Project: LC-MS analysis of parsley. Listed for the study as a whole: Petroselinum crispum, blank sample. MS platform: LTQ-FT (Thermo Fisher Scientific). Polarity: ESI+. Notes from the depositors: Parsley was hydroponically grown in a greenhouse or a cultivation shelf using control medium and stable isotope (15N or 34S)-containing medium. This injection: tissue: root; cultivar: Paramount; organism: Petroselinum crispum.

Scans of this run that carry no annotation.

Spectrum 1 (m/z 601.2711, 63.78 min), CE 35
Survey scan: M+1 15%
[367.415 6]
[439.216 29]
[453.297 12]
[471.215 95]
[493.436 5]
[525.367 12]
[551.444 10]
[568.433 13]
[569.334 100]
[582.567 8]
[583.413 26]

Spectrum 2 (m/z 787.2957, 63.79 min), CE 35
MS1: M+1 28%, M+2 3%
[329.376 5]
[511.258 6]
[563.291 11]
[581.225 19]
[639.417 12]
[656.367 18]
[657.263 100]
[711.406 5]
[769.253 7]

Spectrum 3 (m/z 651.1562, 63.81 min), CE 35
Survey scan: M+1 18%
[271.143 100]
[433.107 5]
[519.219 65]
[565.042 9]

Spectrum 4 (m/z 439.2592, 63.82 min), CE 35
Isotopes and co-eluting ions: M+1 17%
[347.236 5]
[365.119 4]
[383.333 6]
[421.288 100]

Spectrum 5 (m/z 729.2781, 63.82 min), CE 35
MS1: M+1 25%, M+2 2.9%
[218.963 5]
[277.270 5]
[471.370 27]
[511.373 9]
[580.700 6]
[581.436 35]
[598.600 24]
[599.357 100]
[710.249 8]
[711.371 27]

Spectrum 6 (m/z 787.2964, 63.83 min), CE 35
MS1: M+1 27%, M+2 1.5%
[329.327 7]
[380.993 5]
[563.399 10]
[580.503 5]
[581.388 19]
[639.400 23]
[656.650 39]
[657.324 100]
[711.440 8]
[769.296 7]

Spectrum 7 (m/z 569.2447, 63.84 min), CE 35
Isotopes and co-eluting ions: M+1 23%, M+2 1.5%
[181.026 9]
[259.203 9]
[275.231 8]
[277.245 7]
[317.297 8]
[389.401 9]
[403.254 13]
[404.325 5]
[405.330 11]
[421.274 80]
[422.315 20]
[439.156 32]
[440.292 7]
[475.311 9]
[493.366 9]
[494.434 5]
[533.507 5]
[551.288 100]
[552.370 30]
[560.636 8]

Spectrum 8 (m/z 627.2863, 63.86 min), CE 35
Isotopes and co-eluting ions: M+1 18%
[180.976 5]
[189.091 17]
[217.067 5]
[241.204 9]
[273.234 25]
[275.287 15]
[289.253 13]
[299.203 8]
[317.176 12]
[335.300 21]
[369.234 5]
[375.274 10]
[403.362 40]
[421.274 52]
[463.427 4]
[479.354 7]
[497.268 21]
[533.361 6]
[551.172 10]
[567.271 6]
[581.450 4]
[591.325 8]
[608.631 27]
[609.347 100]

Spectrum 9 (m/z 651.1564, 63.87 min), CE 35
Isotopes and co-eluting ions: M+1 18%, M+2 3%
[271.137 100]
[433.186 4]
[519.244 61]
[565.266 6]

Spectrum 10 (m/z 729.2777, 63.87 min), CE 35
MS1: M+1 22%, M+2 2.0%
[470.866 12]
[471.473 21]
[511.255 10]
[580.561 5]
[581.470 34]
[598.418 19]
[599.333 100]
[653.448 5]
[710.487 9]
[711.452 16]

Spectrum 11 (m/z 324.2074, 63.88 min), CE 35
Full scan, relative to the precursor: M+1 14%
[268.205 100]

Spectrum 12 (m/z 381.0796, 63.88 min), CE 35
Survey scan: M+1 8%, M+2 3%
[122.985 9]
[200.965 10]
[219.078 14]
[259.141 6]
[277.169 6]
[293.306 12]
[315.282 4]
[317.293 4]
[321.170 6]
[340.405 5]
[344.764 9]
[345.407 4]
[351.138 6]
[362.416 41]
[363.346 100]
[371.389 10]
[372.237 7]
